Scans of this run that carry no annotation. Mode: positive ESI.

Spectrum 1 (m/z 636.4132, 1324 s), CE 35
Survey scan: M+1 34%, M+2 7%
435.2629:3 547.2436:10 576.3923:100 618.2957:4

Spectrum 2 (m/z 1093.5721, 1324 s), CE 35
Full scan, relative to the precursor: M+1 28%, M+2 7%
1032.3418:9 1033.4265:100 1074.9824:2 1075.6456:7

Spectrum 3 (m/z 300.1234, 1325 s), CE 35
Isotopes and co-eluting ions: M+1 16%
282.1100:100

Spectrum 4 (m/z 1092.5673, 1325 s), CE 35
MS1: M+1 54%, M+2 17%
1032.4807:100 1074.5078:7

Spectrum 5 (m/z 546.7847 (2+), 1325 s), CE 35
404.7179:33 405.5307:25 406.4219:11 415.0334:13 417.1815:11 466.7140:12 472.1770:35 473.0862:13 474.8159:14 475.4550:24 479.0830:12 484.0312:19 489.4775:16 491.3348:10 497.9494:83 498.8376:13 509.0547:11 510.1174:19 524.5693:21 525.2284:24 528.2601:28 529.3123:13 533.3362:100 534.0396:29 534.8337:43 571.2534:32 572.0917:11 583.0991:31 642.3525:49 680.3777:29 736.7842:39 745.0834:16 808.3058:35 809.4353:25 828.4077:16 1065.7371:10

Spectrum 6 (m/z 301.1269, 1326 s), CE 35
147.1178:8 180.2198:7 212.2359:25 227.2522:3 255.2427:4 257.0974:3 259.2563:3 283.2827:100 286.2085:11

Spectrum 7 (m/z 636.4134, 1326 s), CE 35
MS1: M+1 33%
435.2675:3 547.2764:10 576.3661:100 618.4721:4

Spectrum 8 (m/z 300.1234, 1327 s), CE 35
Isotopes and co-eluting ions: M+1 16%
282.0709:100

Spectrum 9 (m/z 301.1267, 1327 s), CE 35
109.1017:10 144.8840:3 163.2113:10 167.1904:6 170.9050:3 180.1209:19 181.1834:6 185.0658:5 189.2452:7 190.8746:3 206.1110:2 209.2096:7 212.1567:19 225.2397:3 231.2852:4 242.1489:8 254.1320:3 264.1877:19 264.9984:11 269.2713:3 270.0406:7 271.2098:3 282.1882:22 283.2291:100 285.2882:12 286.1400:74 287.1268:11

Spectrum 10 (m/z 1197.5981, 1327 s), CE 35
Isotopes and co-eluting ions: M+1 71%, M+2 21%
498.2264:6 560.4979:36 741.8607:6 756.1025:40 855.6016:30 873.2963:22 895.7070:11 902.7043:10 1017.4077:11 1035.3954:24 1179.5564:100

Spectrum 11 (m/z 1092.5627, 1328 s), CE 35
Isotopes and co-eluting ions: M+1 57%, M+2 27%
1032.4541:100 1074.4526:9

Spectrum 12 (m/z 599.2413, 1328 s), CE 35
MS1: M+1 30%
175.0490:7 239.2570:6 287.2454:3 300.9612:8 302.3502:7 302.9631:5 324.3602:6 326.3168:4 335.3810:5 376.3665:5 397.0454:4 428.3780:12 434.2300:13 436.2192:3 443.0625:9 448.3814:19 470.3510:32 478.0505:6 485.2062:5 490.0710:6 503.5300:5 517.9713:33 527.1529:6 537.3856:7 538.4892:18 545.8407:18 549.8611:31 555.2913:5 562.6271:11 563.4968:5 569.1691:6 572.6782:18 580.9064:100 581.6600:11 584.2079:14 591.4129:6

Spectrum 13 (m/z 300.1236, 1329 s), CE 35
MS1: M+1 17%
282.1359:100

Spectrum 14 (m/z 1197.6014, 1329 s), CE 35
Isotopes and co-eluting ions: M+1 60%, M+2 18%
854.9076:40 945.4791:16 1017.7883:6 1034.7029:13 1035.4596:21 1137.5720:5 1160.2202:12 1178.6580:100 1179.4272:63

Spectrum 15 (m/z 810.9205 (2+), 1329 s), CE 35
308.1835:3 456.3101:3 666.0955:11 680.0410:48 680.8420:10 722.6433:16 727.8011:8 736.5826:100 737.3924:10 779.5646:2 788.1348:20 793.1697:8 793.9960:4 994.4673:3 1065.4570:8 1066.5366:2 1164.5347:17 1165.5236:8 1221.4719:7 1222.5225:5

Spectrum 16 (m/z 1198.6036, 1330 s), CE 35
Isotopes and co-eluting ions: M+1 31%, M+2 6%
437.2582:8 579.4125:2 711.4767:5 741.4075:6 817.5226:8 818.5519:5 874.3645:5 972.9790:12 1035.5931:17 1143.5719:16 1153.6078:6 1174.5000:100 1179.6401:4 1180.6243:9

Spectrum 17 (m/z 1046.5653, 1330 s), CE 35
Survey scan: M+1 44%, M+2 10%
410.5029:3 884.2711:2 914.5028:7 1028.4429:100 1029.3447:6

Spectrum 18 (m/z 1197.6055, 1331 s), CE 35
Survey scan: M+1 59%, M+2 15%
562.0126:25 578.7421:11 902.4680:34 991.6234:11 1031.5942:10 1035.3687:48 1042.3718:9 1065.6938:11 1068.3551:23 1135.7468:35 1143.4852:8 1178.7119:100 1179.6458:35 1180.3160:32

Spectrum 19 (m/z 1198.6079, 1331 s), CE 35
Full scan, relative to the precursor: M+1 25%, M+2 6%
579.5739:51 665.3862:6 695.4168:7 710.6844:6 724.4564:19 740.6709:16 741.3861:51 789.2753:7 868.4238:7 903.2780:14 950.0947:6 954.0548:13 1020.1971:7 1036.3625:15 1048.8420:14 1098.2031:29 1122.1674:20 1179.6744:60 1180.4336:100

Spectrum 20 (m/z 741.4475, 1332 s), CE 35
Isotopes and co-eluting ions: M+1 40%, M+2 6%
255.2601:16 273.2732:11 417.2416:3 435.2233:36 579.2181:100 705.2120:2 722.4586:7 723.4644:9

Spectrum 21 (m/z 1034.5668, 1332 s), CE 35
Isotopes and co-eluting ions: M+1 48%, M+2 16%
398.3272:4 416.4072:7 560.5405:2 578.4070:4 872.4005:2 902.5070:5 1016.5249:100 1017.3641:3

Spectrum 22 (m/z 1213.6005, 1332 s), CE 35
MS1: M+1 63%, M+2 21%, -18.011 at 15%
756.6714:10 874.5282:8 1035.4611:6 1036.3713:14 1037.6101:100 1050.6168:10 1051.5477:14 1168.8856:13 1180.7084:9 1191.1526:58 1195.8412:24

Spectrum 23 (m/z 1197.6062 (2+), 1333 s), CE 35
399.5298:16 416.6749:12 560.4139:12 577.4706:10 579.0362:39 722.8733:3 740.8688:2 902.7719:12 981.2860:4 1029.2178:7 1034.5076:19 1035.5294:6 1115.4901:5 1116.3833:7 1135.0081:30 1139.3279:10 1178.4487:35 1179.6240:100 1414.1254:5

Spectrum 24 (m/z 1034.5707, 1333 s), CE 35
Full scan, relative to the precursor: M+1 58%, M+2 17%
398.4155:4 416.4216:7 578.4359:5 872.5071:3 902.4596:5 1016.4678:100

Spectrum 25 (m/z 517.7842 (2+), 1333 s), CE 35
186.7965:11 189.1951:20 335.3970:13 337.0957:21 352.1611:5 355.2729:4 356.8853:13 370.3276:5 401.4825:18 409.6955:5 460.8691:11 473.2585:30 481.4432:4 499.3647:100 500.2884:24

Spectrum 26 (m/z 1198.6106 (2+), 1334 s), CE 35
381.6154:8 398.1355:28 399.1875:4 415.3794:11 416.5727:43 417.3498:4 418.4501:11 427.3039:9 543.1484:7 561.1281:11 578.4155:7 579.3583:26 740.4870:9 741.4965:25 742.5250:14 744.1923:8 885.7037:15 895.3810:8 896.5922:15 1018.6648:7 1035.8533:46 1036.6143:5 1066.3337:10 1105.1519:11 1179.6376:100 1180.6552:45

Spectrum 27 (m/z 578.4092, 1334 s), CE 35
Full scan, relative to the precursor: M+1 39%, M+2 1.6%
255.1876:13 560.4194:100 561.4567:6

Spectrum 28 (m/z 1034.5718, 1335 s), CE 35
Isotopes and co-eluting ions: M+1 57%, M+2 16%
416.4138:6 578.4514:5 872.4175:2 902.4906:6 1016.5116:100 1017.4884:3

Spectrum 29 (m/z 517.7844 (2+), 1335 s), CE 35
150.7252:22 177.2654:31 248.0001:47 293.4056:18 306.3401:43 343.0721:12 353.2852:36 355.1010:100 356.0288:15 374.2600:11 380.2123:39 397.2650:31 444.1518:10 445.0121:31 455.2410:12 456.3223:19 458.2580:46 461.6610:34 463.0146:13 473.2275:87 487.0084:47 489.0902:14 498.9193:55 500.3401:57

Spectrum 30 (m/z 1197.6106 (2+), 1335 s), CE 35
398.4108:16 416.1839:5 710.4377:2 741.3478:7 748.3513:9 903.4689:9 1034.7607:7 1065.5865:18 1137.5621:6 1178.5800:14 1179.4011:100 1180.0239:5

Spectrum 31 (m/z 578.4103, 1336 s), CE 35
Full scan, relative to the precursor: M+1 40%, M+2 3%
255.2095:15 560.3679:100 561.3845:6

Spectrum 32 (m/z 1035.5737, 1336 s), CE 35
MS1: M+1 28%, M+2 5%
398.3987:2 399.4301:2 416.3300:3 417.4030:4 579.4690:2 903.5662:5 1017.4839:100

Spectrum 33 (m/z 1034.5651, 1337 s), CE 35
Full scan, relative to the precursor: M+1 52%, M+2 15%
398.3709:5 416.3794:6 578.4949:4 872.5494:2 902.4409:6 1016.4690:100 1017.4175:2

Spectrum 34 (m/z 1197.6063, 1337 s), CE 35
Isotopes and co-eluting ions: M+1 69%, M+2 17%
381.3291:17 399.9052:9 507.5123:16 597.4391:12 1017.7220:32 1105.5706:25 1178.1074:17 1179.7479:100

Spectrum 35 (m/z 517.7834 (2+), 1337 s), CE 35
184.5311:18 211.1684:17 234.9649:28 241.0054:19 241.9015:26 252.1336:18 268.1396:18 287.1887:27 287.8297:11 299.0488:34 300.0915:19 312.2591:13 323.2216:10 324.5745:14 343.1716:14 353.1348:21 355.0144:71 359.2841:14 386.3452:49 387.1921:27 388.2153:31 410.0562:9 415.3445:13 455.1579:12 457.6541:21 458.6037:47 472.4937:43 473.2999:36 481.1791:56 487.4918:42 489.3644:9 490.3712:41 499.2581:100 500.2468:77 506.3597:32 509.1658:32

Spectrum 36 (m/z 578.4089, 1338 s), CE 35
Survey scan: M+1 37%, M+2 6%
255.2978:12 273.2599:2 560.4037:100 561.5043:5

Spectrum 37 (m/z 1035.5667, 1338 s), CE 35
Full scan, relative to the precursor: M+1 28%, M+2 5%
398.4400:2 399.4745:2 416.4409:4 417.3521:3 579.4104:3 903.5720:4 1017.5328:100

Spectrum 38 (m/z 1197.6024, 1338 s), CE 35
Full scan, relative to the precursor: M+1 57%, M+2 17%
837.0342:48 999.4318:98 1034.7549:39 1035.7297:75 1105.8834:34 1143.6345:34 1178.2271:96 1179.6278:100

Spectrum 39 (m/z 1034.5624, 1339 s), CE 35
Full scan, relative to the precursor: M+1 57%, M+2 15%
398.4337:6 416.4362:8 578.3978:5 902.5797:5 1016.5051:100 1017.4789:3

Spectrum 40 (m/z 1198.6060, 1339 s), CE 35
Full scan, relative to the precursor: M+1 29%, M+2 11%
722.7327:48 799.3508:65 1069.6611:81 1100.3596:14 1105.5884:38 1138.5303:18 1180.6682:100

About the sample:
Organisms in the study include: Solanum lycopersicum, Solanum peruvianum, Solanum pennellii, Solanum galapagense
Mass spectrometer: LTQ-FT (Thermo Fisher Scientific)
Sample: tissue: fruit; cultivar: LA1408; organism: Solanum galapagense
Project: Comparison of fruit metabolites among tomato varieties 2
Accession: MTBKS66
